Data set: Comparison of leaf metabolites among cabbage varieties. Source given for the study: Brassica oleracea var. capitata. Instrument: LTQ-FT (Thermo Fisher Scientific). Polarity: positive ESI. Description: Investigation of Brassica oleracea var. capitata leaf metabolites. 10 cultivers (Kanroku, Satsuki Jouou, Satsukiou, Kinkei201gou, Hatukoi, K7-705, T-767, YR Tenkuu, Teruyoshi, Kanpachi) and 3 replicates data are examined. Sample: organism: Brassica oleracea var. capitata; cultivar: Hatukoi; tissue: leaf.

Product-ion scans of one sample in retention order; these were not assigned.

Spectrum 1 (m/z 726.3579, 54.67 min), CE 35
#1 258.1199:9
#2 309.2198:13
#3 319.3099:25
#4 397.2580:8
#5 430.2105:9
#6 432.3460:13
#7 456.4336:7
#8 463.0929:9
#9 469.2765:25
#10 470.2566:8
#11 487.3192:24
#12 488.7792:18
#13 513.4580:7
#14 515.6121:6
#15 575.3878:7
#16 596.3802:11
#17 609.3528:11
#18 612.5826:18
#19 613.3819:100
#20 614.3412:18
#21 626.5511:7
#22 639.3823:13
#23 652.4910:8
#24 656.4420:7
#25 667.3961:19
#26 695.4383:11
#27 707.2058:17
#28 708.1996:13

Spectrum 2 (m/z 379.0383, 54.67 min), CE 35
#1 309.9557:32
#2 310.9683:100

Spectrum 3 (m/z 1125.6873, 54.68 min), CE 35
#1 995.5767:3
#2 996.6523:6
#3 1039.6833:3
#4 1066.5334:33
#5 1067.6033:100
#6 1097.5452:5
#7 1106.7268:7
#8 1107.6832:24

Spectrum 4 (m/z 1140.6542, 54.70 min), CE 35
#1 1010.4764:4
#2 1011.5090:4
#3 1053.5433:3
#4 1054.6558:3
#5 1081.5845:87
#6 1082.5918:100
#7 1111.5974:2
#8 1112.6305:3
#9 1121.6067:37
#10 1122.6157:42

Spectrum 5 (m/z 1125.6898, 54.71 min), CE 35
#1 865.5061:2
#2 995.5826:4
#3 996.5822:7
#4 1039.5393:4
#5 1065.6545:4
#6 1066.7302:52
#7 1067.6478:100
#8 1097.6663:4
#9 1106.7065:9
#10 1107.6677:28

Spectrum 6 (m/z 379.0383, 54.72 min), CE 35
#1 310.0096:31
#2 310.9741:100

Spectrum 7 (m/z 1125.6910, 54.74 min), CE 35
#1 864.5768:2
#2 865.6012:2
#3 995.6503:8
#4 996.6221:7
#5 1038.6472:3
#6 1039.6410:5
#7 1066.0737:23
#8 1066.7889:97
#9 1067.6580:100
#10 1096.5947:3
#11 1097.7325:5
#12 1106.5906:21
#13 1107.6571:30

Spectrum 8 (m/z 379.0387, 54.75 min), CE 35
#1 310.0056:30
#2 310.9831:100

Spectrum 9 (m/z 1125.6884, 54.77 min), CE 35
#1 995.5791:5
#2 996.6487:6
#3 1038.6312:3
#4 1039.5670:4
#5 1066.5817:62
#6 1067.6534:100
#7 1096.6985:2
#8 1097.6398:4
#9 1106.6575:15
#10 1107.6597:25

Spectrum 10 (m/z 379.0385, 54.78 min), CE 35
#1 309.9658:31
#2 310.9593:100

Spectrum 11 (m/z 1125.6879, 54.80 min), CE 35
#1 864.4713:2
#2 995.5891:8
#3 996.6807:5
#4 1038.6411:3
#5 1039.6702:2
#6 1066.5648:100
#7 1067.5845:79
#8 1096.6659:3
#9 1097.7262:3
#10 1106.5760:20
#11 1107.6469:23

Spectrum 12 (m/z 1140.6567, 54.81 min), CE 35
#1 1010.5394:3
#2 1011.5972:4
#3 1053.7275:2
#4 1054.6786:3
#5 1081.6270:70
#6 1082.6204:100
#7 1111.6116:2
#8 1112.6857:2
#9 1121.6378:26
#10 1122.6073:41

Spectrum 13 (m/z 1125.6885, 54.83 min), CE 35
#1 865.5809:2
#2 995.6235:6
#3 996.5873:7
#4 1038.6429:3
#5 1039.6196:5
#6 1066.0583:18
#7 1066.7703:88
#8 1067.6995:100
#9 1096.7129:3
#10 1097.6279:4
#11 1106.6411:21
#12 1107.6420:30

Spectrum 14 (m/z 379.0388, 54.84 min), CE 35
#1 310.0007:32
#2 310.9755:100

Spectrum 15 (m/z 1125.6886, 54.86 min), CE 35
#1 995.5959:8
#2 996.7181:6
#3 1038.4860:4
#4 1039.6273:4
#5 1066.5734:100
#6 1067.6195:85
#7 1096.5894:3
#8 1097.6162:3
#9 1106.6672:23
#10 1107.6560:25

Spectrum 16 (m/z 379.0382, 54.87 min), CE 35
#1 309.9880:31
#2 310.9966:100

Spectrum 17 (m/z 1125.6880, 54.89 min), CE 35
#1 864.5544:2
#2 899.5509:2
#3 995.6312:7
#4 996.6250:5
#5 1038.6567:3
#6 1039.6504:3
#7 1066.0608:21
#8 1066.7686:100
#9 1067.6548:69
#10 1096.5759:3
#11 1097.6484:3
#12 1106.6093:24
#13 1107.6724:22

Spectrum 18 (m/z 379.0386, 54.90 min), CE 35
#1 309.9666:34
#2 310.9644:100

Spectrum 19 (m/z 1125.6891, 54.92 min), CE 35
#1 995.6750:6
#2 996.5751:4
#3 1038.7457:4
#4 1039.7563:2
#5 1066.6289:100
#6 1067.6182:65
#7 1096.6829:3
#8 1097.7263:3
#9 1106.6375:22
#10 1107.6676:18

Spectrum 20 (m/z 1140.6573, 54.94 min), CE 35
#1 1010.5275:5
#2 1011.5011:4
#3 1053.6448:3
#4 1054.7589:2
#5 1081.6201:100
#6 1082.6008:97
#7 1111.6047:3
#8 1112.6294:3
#9 1121.6089:36
#10 1122.6273:39

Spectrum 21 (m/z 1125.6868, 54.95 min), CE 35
#1 864.5438:2
#2 995.6118:6
#3 996.6742:5
#4 1038.6948:4
#5 1039.6699:3
#6 1065.9656:15
#7 1066.6805:100
#8 1067.6406:71
#9 1096.5693:4
#10 1097.7162:3
#11 1106.6323:25
#12 1107.6758:20

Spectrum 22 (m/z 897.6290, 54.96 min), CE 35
#1 411.2325:22
#2 503.1265:16
#3 533.1717:16
#4 561.4499:7
#5 593.4353:43
#6 606.9852:27
#7 611.8247:10
#8 623.0731:46
#9 655.4399:8
#10 672.6263:14
#11 673.5682:8
#12 709.4919:9
#13 711.5853:15
#14 735.3074:24
#15 740.7478:6
#16 743.4324:35
#17 780.2447:41
#18 784.1277:15
#19 787.7949:20
#20 798.2957:25
#21 847.9503:9
#22 861.5154:20
#23 862.5980:15
#24 863.3917:7
#25 864.5372:7
#26 866.5527:13
#27 875.5223:17
#28 879.5330:100

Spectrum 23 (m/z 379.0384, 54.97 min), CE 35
#1 310.0590:41
#2 310.9404:100

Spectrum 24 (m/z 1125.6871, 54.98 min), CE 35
#1 864.6096:2
#2 995.0485:3
#3 995.6912:6
#4 996.6561:6
#5 1038.7123:4
#6 1039.5721:4
#7 1066.0586:22
#8 1066.7000:100
#9 1067.6469:89
#10 1096.5713:4
#11 1097.7098:3
#12 1106.5789:28
#13 1107.6383:24

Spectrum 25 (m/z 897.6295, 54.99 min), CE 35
#1 297.2220:31
#2 477.9499:18
#3 533.3632:29
#4 591.4578:25
#5 592.5239:37
#6 593.1595:31
#7 611.7132:16
#8 612.5708:41
#9 625.0480:29
#10 654.5487:30
#11 659.0639:21
#12 670.2545:17
#13 671.2093:27
#14 726.3666:23
#15 739.6976:50
#16 768.2624:29
#17 780.4768:100
#18 781.0994:16
#19 784.5670:27
#20 785.4644:30
#21 786.4466:56
#22 809.8406:22
#23 810.7737:26
#24 812.5836:17
#25 839.5668:22
#26 848.6760:22
#27 863.5720:28
#28 879.5278:19

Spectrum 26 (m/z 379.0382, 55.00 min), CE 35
#1 309.9985:31
#2 310.9920:100

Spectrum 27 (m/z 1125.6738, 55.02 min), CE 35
#1 865.5541:2
#2 995.6304:4
#3 996.6202:6
#4 1038.8391:2
#5 1039.6294:3
#6 1066.5924:67
#7 1067.6172:100
#8 1097.6949:3
#9 1106.6191:15
#10 1107.6528:26

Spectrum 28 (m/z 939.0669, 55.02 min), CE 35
#1 531.2574:29
#2 659.3268:57
#3 678.6657:30
#4 683.3598:24
#5 711.7526:10
#6 786.0226:9
#7 826.4236:48
#8 828.2801:17
#9 885.7311:8
#10 890.3769:12
#11 902.3311:100
#12 910.3948:27
#13 911.4914:25

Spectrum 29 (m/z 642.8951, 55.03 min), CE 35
#1 195.0663:14
#2 292.1704:7
#3 354.2552:5
#4 386.0279:5
#5 397.0959:9
#6 398.2596:11
#7 413.2690:5
#8 423.0739:4
#9 429.2261:18
#10 430.2422:43
#11 431.3705:14
#12 436.4247:5
#13 437.1947:11
#14 448.3423:9
#15 449.3658:21
#16 467.2057:9
#17 478.2545:15
#18 566.1396:5
#19 582.3867:13
#20 592.3265:5
#21 598.2492:42
#22 608.1246:5
#23 609.2812:11
#24 610.3757:24
#25 614.3196:91
#26 615.3805:50
#27 624.1365:91
#28 625.2928:100

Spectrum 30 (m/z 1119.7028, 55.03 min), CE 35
#1 937.5297:41
#2 946.7102:43
#3 1008.4086:15
#4 1075.4794:42
#5 1087.2561:100

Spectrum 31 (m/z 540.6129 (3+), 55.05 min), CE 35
#1 239.4159:15
#2 283.7758:9
#3 327.3187:12
#4 406.3028:42
#5 440.2041:7
#6 491.0534:69
#7 495.1400:11
#8 508.9509:14
#9 509.5792:34
#10 512.4357:11
#11 736.5624:100
#12 810.2427:12
#13 1006.0804:38
#14 1066.6055:6
#15 1194.6146:9

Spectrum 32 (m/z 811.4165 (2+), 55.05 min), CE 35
#1 308.2403:4
#2 456.0125:2
#3 666.1243:15
#4 666.9941:4
#5 671.4981:2
#6 679.7908:23
#7 680.4872:40
#8 681.4652:3
#9 722.4167:7
#10 723.1328:15
#11 727.8989:4
#12 728.6573:2
#13 736.7057:100
#14 737.5611:19
#15 788.2364:13
#16 788.9886:6
#17 793.2382:6
#18 794.0126:6
#19 801.7530:4
#20 994.3895:3
#21 995.5355:3
#22 1065.5001:8
#23 1066.4827:6
#24 1164.4705:12
#25 1165.4885:17
#26 1166.5454:3
#27 1221.5421:6
#28 1222.5415:6

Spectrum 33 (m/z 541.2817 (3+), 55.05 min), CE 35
#1 491.4756:14
#2 497.7070:3
#3 498.3435:2
#4 509.8012:11
#5 525.8949:5
#6 583.1696:3
#7 680.2382:7
#8 736.7587:100
#9 737.4714:10

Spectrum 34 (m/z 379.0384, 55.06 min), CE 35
#1 309.9597:31
#2 310.9510:100

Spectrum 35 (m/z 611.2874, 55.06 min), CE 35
#1 174.1275:2
#2 195.0876:14
#3 196.0918:7
#4 224.2641:2
#5 236.1426:6
#6 237.1469:4
#7 337.3182:2
#8 365.2664:6
#9 366.2706:12
#10 367.2578:3
#11 368.2733:6
#12 369.2376:10
#13 397.2916:46
#14 398.2842:100
#15 399.2656:16
#16 435.2509:3
#17 436.2016:6
#18 437.1762:12
#19 438.1805:2
#20 448.2828:41
#21 449.2465:97
#22 450.2117:16
#23 578.2580:33
#24 579.2473:9
#25 592.2516:3
#26 593.2463:3

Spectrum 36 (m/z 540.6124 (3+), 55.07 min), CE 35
#1 399.1185:12
#2 464.4340:40
#3 518.9836:100

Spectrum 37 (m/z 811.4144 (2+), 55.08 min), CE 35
#1 308.2533:3
#2 439.1237:2
#3 665.7438:6
#4 666.5253:14
#5 679.8481:18
#6 680.4586:39
#7 722.7090:16
#8 723.5037:4
#9 727.9338:5
#10 736.6396:100
#11 737.4960:27
#12 787.7344:7
#13 788.5659:17
#14 793.0956:5
#15 793.9531:5
#16 802.0680:7
#17 994.4724:4
#18 995.4766:3
#19 1065.4844:5
#20 1066.4578:6
#21 1164.5248:12
#22 1165.6068:14
#23 1166.6284:4
#24 1221.4854:5
#25 1222.5300:4
#26 1223.6975:3

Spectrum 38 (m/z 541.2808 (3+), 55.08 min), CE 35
#1 491.5751:15
#2 498.0049:4
#3 509.8665:9
#4 525.6954:6
#5 680.2805:6
#6 736.8104:100

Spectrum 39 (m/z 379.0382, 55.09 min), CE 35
#1 309.9926:29
#2 310.9719:100

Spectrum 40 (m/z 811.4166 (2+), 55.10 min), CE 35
#1 666.1411:11
#2 667.0186:2
#3 679.8029:21
#4 680.5042:30
#5 722.6841:11
#6 727.7991:4
#7 728.7003:2
#8 736.6105:100
#9 737.4440:19
#10 788.3420:20
#11 792.8070:2
#12 793.4099:3
#13 794.0347:4
#14 801.7431:7
#15 994.4563:2
#16 995.5012:3
#17 1065.4875:6
#18 1066.5148:5
#19 1164.5151:12
#20 1165.5547:11
#21 1166.5300:3
#22 1221.6121:4
#23 1222.5469:4

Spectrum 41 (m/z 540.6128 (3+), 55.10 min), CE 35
#1 398.4730:54
#2 409.4067:17
#3 464.3417:38
#4 480.8136:11
#5 491.2527:100
#6 498.6356:31
#7 512.1887:8
#8 522.5286:12
#9 525.3678:93
#10 680.3405:90
#11 725.5858:55
#12 736.7032:42
#13 770.7171:17
#14 808.6016:29

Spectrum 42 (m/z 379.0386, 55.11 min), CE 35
#1 309.9799:32
#2 311.0025:100

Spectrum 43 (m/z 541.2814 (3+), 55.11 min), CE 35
#1 491.5573:11
#2 498.0411:3
#3 509.8578:10
#4 526.0320:6
#5 680.2021:5
#6 736.7880:100

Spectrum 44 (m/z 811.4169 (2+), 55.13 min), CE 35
#1 308.2703:2
#2 665.8286:7
#3 666.5115:11
#4 679.7473:21
#5 680.4800:36
#6 681.4705:2
#7 722.6061:11
#8 723.3675:4
#9 727.8782:6
#10 728.6823:2
#11 736.6516:100
#12 737.4589:23
#13 787.8992:8
#14 788.5889:13
#15 793.2067:6
#16 794.0059:5
#17 801.8224:5
#18 994.3532:3
#19 995.4266:3
#20 1065.5277:6
#21 1066.5562:5
#22 1164.5439:12
#23 1165.5616:12
#24 1166.5077:4
#25 1221.5466:6
#26 1222.5879:4
#27 1223.6567:3

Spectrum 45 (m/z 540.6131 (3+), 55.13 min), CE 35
#1 292.1392:5
#2 350.3424:6
#3 381.4697:7
#4 405.0375:12
#5 407.4203:6
#6 491.1511:56
#7 505.1838:18
#8 514.0324:14
#9 523.5292:10
#10 568.8683:12
#11 626.6376:14
#12 679.6848:38
#13 736.4966:100
#14 756.7270:10
#15 801.3160:7
#16 1165.5038:10

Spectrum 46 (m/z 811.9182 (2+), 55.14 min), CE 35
#1 666.1298:10
#2 666.9605:5
#3 680.4219:76
#4 681.4860:6
#5 722.9906:21
#6 728.2792:3
#7 728.9007:3
#8 736.8136:100
#9 737.6168:58
#10 788.5881:28
#11 789.4326:4
#12 793.6292:12
#13 794.6004:10
#14 802.1913:9
#15 994.5844:3
#16 995.3795:3
#17 1065.6183:6
#18 1066.4968:7
#19 1067.4880:4
#20 1164.5057:9
#21 1165.5117:19
#22 1166.5381:10
#23 1221.6941:3
#24 1222.5505:12
#25 1223.6672:6
#26 1360.6761:2

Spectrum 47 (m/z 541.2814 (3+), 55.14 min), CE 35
#1 491.6572:16
#2 497.9777:5
#3 510.1110:10
#4 525.6688:4
#5 526.3439:3
#6 583.0712:3
#7 680.1858:5
#8 736.9042:100

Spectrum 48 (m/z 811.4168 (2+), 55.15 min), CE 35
#1 308.2911:2
#2 439.0934:2
#3 666.0811:11
#4 666.9821:3
#5 679.8570:26
#6 680.5031:33
#7 722.4786:7
#8 723.1523:8
#9 727.6214:4
#10 728.4586:3
#11 736.6258:100
#12 737.4281:18
#13 787.8399:8
#14 788.5063:15
#15 793.2144:6
#16 794.1604:5
#17 801.7141:5
#18 994.3977:4
#19 1065.4753:7
#20 1066.5400:6
#21 1164.5516:14
#22 1165.5555:11
#23 1166.5811:4
#24 1221.5457:5
#25 1222.5477:5

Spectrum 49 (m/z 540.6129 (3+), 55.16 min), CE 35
#1 483.9234:2
#2 491.5728:8
#3 497.9870:5
#4 509.9885:6
#5 525.3912:5
#6 526.0889:3
#7 583.1208:3
#8 680.0936:7
#9 736.6558:100
#10 808.4024:2

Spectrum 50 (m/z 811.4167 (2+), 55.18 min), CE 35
#1 308.3942:3
#2 538.1650:2
#3 666.4743:16
#4 680.2004:45
#5 681.0327:17
#6 722.7184:10
#7 723.4517:4
#8 727.5996:3
#9 728.5829:3
#10 736.7138:100
#11 737.4531:23
#12 787.9804:4
#13 788.5983:16
#14 793.6288:10
#15 802.0505:6
#16 995.4841:3
#17 1065.4878:4
#18 1066.5632:5
#19 1164.5513:11
#20 1165.5925:18
#21 1166.6202:6
#22 1221.5354:4
#23 1222.5773:7

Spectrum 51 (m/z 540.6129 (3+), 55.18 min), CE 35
#1 195.1843:9
#2 242.3778:3
#3 294.2320:9
#4 397.7363:10
#5 425.4268:9
#6 456.3606:4
#7 464.5182:20
#8 468.5467:6
#9 491.2402:18
#10 494.0827:5
#11 505.8841:13
#12 509.5087:32
#13 513.6569:28
#14 626.2350:5
#15 698.4916:5
#16 736.5251:100
#17 808.3126:7
#18 809.8571:9
#19 908.6943:9
#20 977.6817:5
#21 1065.4526:5
#22 1164.6613:12
